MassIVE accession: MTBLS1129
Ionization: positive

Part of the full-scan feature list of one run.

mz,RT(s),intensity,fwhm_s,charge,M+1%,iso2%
565.270,183,1.4e4,2,2,71,-
236.999,183,4.9e3,10,-,-,-
520.263,183,5.2e3,2,3,90,-
810.368,183,4.1e3,3,-,-,-
457.263,183,3.6e3,2,-,-,-
457.006,183,3.3e3,2,-,-,-
572.312,184,1.3e4,2,2,57,-
394.526,184,3.8e3,2,3,103,-
733.750,184,3.5e3,2,-,-,-
719.379,184,7.5e3,2,3,92,-
393.171,184,6.3e3,2,2,37,-
733.949,184,4.8e3,2,-,-,-
549.282,184,3.7e3,2,-,-,-
549.529,184,3.7e3,2,-,-,-
734.149,184,3.1e3,2,-,-,-
597.280,184,6.7e3,3,-,-,-
812.736,184,5.8e3,2,-,-,-
540.541,184,5.7e3,2,-,-,-
546.290,184,4.2e3,3,-,-,-
740.941,184,3.8e3,2,-,-,-
633.824,184,3.4e3,2,2,64,-
609.811,185,1.8e4,3,-,-,-
609.559,185,1.3e4,2,1,20,-
491.942,185,9.6e3,2,3,85,-
610.309,185,6.5e3,3,-,-,-
597.483,185,5.6e3,2,-,-,-
443.769,185,5.0e3,2,2,50,-
746.100,185,4.9e3,2,-,-,-
591.797,185,4.9e3,2,2,65,-
592.051,185,4.6e3,2,-,-,-
126.994,185,4.1e3,2,-,-,-
585.499,185,4.1e3,2,-,-,-
741.336,185,3.5e3,2,-,-,-
481.568,185,3.4e3,2,-,-,-
745.847,185,3.1e3,2,-,-,-
722.119,185,1.2e4,2,2,51,-
597.082,185,8.2e3,2,-,-,-
597.287,185,7.7e3,2,-,-,-
571.256,185,6.9e3,2,2,41,-
558.270,185,5.9e3,2,3,88,-
393.823,185,3.9e3,2,-,-,-
817.937,185,3.6e3,3,2,97,-
722.872,185,3.5e3,2,-,-,-
590.236,185,3.2e3,2,2,79,-
595.818,185,1.1e4,2,2,81,-
722.371,185,1.0e4,2,-,-,-
606.286,185,7.9e3,2,-,-,-
427.482,185,6.9e3,2,2,47,-
613.470,185,6.5e3,2,-,-,-
766.336,185,6.3e3,2,2,65,-
303.821,185,5.9e3,2,-,-,-
834.978,185,5.9e3,2,2,86,-
427.735,185,5.8e3,3,-,-,-
569.637,185,5.7e3,2,3,93,-
455.225,185,4.7e3,2,2,58,-
613.072,185,4.6e3,2,-,-,-
756.602,185,1.7e4,2,2,141,-
606.084,185,1.3e4,2,-,-,-
605.485,185,1.2e4,2,1,31,-
652.412,185,9.1e3,2,-,-,-
409.862,185,6.8e3,2,3,62,-
613.274,185,6.0e3,2,-,-,-
766.085,185,4.2e3,2,2,150,-
613.677,185,4.0e3,3,-,-,-
326.067,185,3.5e3,2,-,-,-
596.566,186,4.0e3,2,-,-,-
596.060,186,3.3e3,2,-,-,-
539.298,186,7.9e3,2,3,90,-
642.693,186,5.2e3,2,-,-,-
803.120,186,4.6e3,2,-,-,-
443.006,186,3.9e3,2,-,-,-
368.191,186,3.6e3,2,3,66,-
853.403,186,3.5e3,3,-,-,-
643.495,186,3.5e3,2,-,-,-
796.954,186,3.1e3,1,-,-,-
255.942,186,1.3e4,3,-,-,-
643.097,186,8.6e3,2,-,-,-
642.897,186,8.4e3,2,-,-,-
803.618,186,7.6e3,2,-,-,-
803.370,186,7.3e3,2,2,74,-
657.388,186,6.9e3,1,1,32,-
643.299,186,6.0e3,3,-,-,-
348.171,186,5.9e3,2,2,42,-
432.521,186,4.6e3,2,3,76,-
726.339,186,4.4e3,2,2,89,-
785.069,186,4.0e3,2,1,37,-
640.056,186,3.4e3,2,-,-,-
629.300,187,1.4e4,2,2,69,-
243.206,187,1.4e4,2,-,-,-
536.571,187,1.0e4,2,3,98,-
272.933,187,7.7e3,5,-,-,-
402.679,187,6.6e3,2,-,-,-
402.931,187,5.8e3,2,-,-,-
651.319,187,4.0e3,2,3,102,-
694.883,187,3.3e3,4,-,-,-
608.356,187,3.1e3,2,-,-,-
640.668,187,5.6e3,2,-,-,-
675.095,187,3.7e3,1,-,-,-
688.831,187,3.3e3,2,-,-,-
451.218,187,3.2e3,2,-,-,-
326.826,187,1.8e4,2,3,57,-
489.733,187,1.6e4,2,2,58,-
940.511,187,9.0e3,2,1,50,-
680.358,187,8.3e3,2,1,39,-
481.750,187,5.4e3,2,2,65,-
675.351,187,4.5e3,3,2,57,-
470.984,187,3.9e3,2,-,-,-
521.284,188,7.3e3,2,-,-,-
706.339,188,6.5e3,2,2,75,-
497.726,188,7.5e3,2,2,63,-
728.323,188,3.2e3,3,2,90,-
273.166,189,1.6e4,3,1,14,-
491.214,189,1.1e4,2,3,74,-
713.422,189,6.6e3,2,1,45,-
229.139,189,1.5e4,4,1,14,-
776.835,189,7.8e3,2,2,85,-
736.322,189,7.0e3,2,1,40,-
530.878,189,6.7e3,2,3,90,-
716.375,189,4.1e3,3,2,55,-
716.618,189,3.5e3,3,-,-,-
659.658,189,1.5e4,2,3,116,-
723.676,189,1.2e4,2,3,103,-
217.104,189,6.9e3,4,-,-,-
658.928,189,5.8e3,2,3,74,-
719.025,189,5.2e3,2,-,-,-
552.750,189,4.2e3,2,-,-,-
504.734,189,4.0e3,2,-,-,-
627.293,189,4.0e3,2,2,93,-
636.216,189,3.7e3,2,3,94,-
672.641,189,3.6e3,2,-,-,-
504.484,189,3.5e3,2,-,-,-
836.385,189,3.1e3,2,-,-,-
628.889,190,1.9e4,2,3,91,-
471.925,190,1.7e4,2,2,50,-
610.917,190,1.4e4,2,1,47,-
472.173,190,1.4e4,2,2,37,-
543.261,190,1.2e4,2,2,34,-
611.584,190,1.1e4,2,3,58,-
543.011,190,1.0e4,2,2,81,-
603.932,190,9.4e3,2,3,59,-
718.695,190,9.2e3,2,-,-,-
217.107,190,7.6e3,3,-,-,-
623.564,190,6.8e3,2,3,100,-
572.834,190,6.6e3,2,-,-,-
641.542,190,5.7e3,2,3,90,-
968.910,190,5.2e3,2,2,99,-
935.348,190,5.0e3,2,2,78,-
468.181,190,4.9e3,2,2,47,-
468.431,190,4.1e3,2,-,-,-
173.080,190,3.7e3,3,-,-,-
743.895,190,3.5e3,3,-,-,-
621.568,190,3.4e3,2,-,-,-
573.501,190,3.2e3,3,-,-,-
508.251,190,6.0e3,3,3,75,-
942.827,190,6.0e3,2,2,94,-
467.926,190,3.8e3,2,-,-,-
660.658,190,3.4e3,2,-,-,-
742.898,190,1.0e4,3,2,81,-
609.307,190,7.6e3,2,2,70,-
489.929,190,3.2e3,3,3,132,-
526.487,191,4.8e3,2,-,-,-
657.853,191,4.0e3,2,-,-,-
521.806,191,3.9e3,2,2,67,-
526.687,191,3.8e3,2,-,-,-
526.288,191,3.7e3,2,-,-,-
657.612,191,3.1e3,2,2,89,-
278.027,191,3.1e3,4,-,-,-
546.593,191,6.3e3,2,-,-,-
800.411,191,6.0e3,2,2,86,-
554.021,191,4.5e3,2,-,-,-
553.770,191,4.4e3,2,2,72,-
544.283,191,3.1e3,2,-,-,-
619.696,192,6.0e3,2,-,-,-
760.590,192,3.5e3,4,-,-,-
604.311,192,4.2e3,2,1,60,-
619.900,192,4.2e3,2,-,-,-
739.761,192,3.4e3,2,3,147,-
604.066,192,3.4e3,2,2,98,-
884.422,192,3.1e3,2,3,130,-
670.654,192,1.1e4,2,-,-,-
764.376,192,6.2e3,2,3,123,-
711.723,192,5.6e3,2,3,64,-
551.803,192,4.8e3,2,-,-,-
747.716,192,4.2e3,2,3,143,-
188.069,192,4.1e3,5,-,-,-
884.585,192,4.1e3,3,2,73,-
551.554,192,3.9e3,2,2,93,-
757.054,192,3.7e3,3,3,98,-
561.801,192,3.4e3,3,-,-,-
503.247,193,1.6e4,2,-,-,-
503.494,193,1.3e4,2,-,-,-
671.323,193,7.2e3,2,-,-,-
561.539,193,6.0e3,1,-,-,-
742.391,193,4.7e3,3,3,131,-
512.736,193,4.4e3,3,2,57,-
271.117,193,3.9e3,3,-,-,-
512.986,193,3.8e3,2,-,-,-
548.793,193,1.5e4,2,2,61,-
218.974,193,4.3e3,28,-,-,-
807.736,193,3.1e3,2,-,-,-
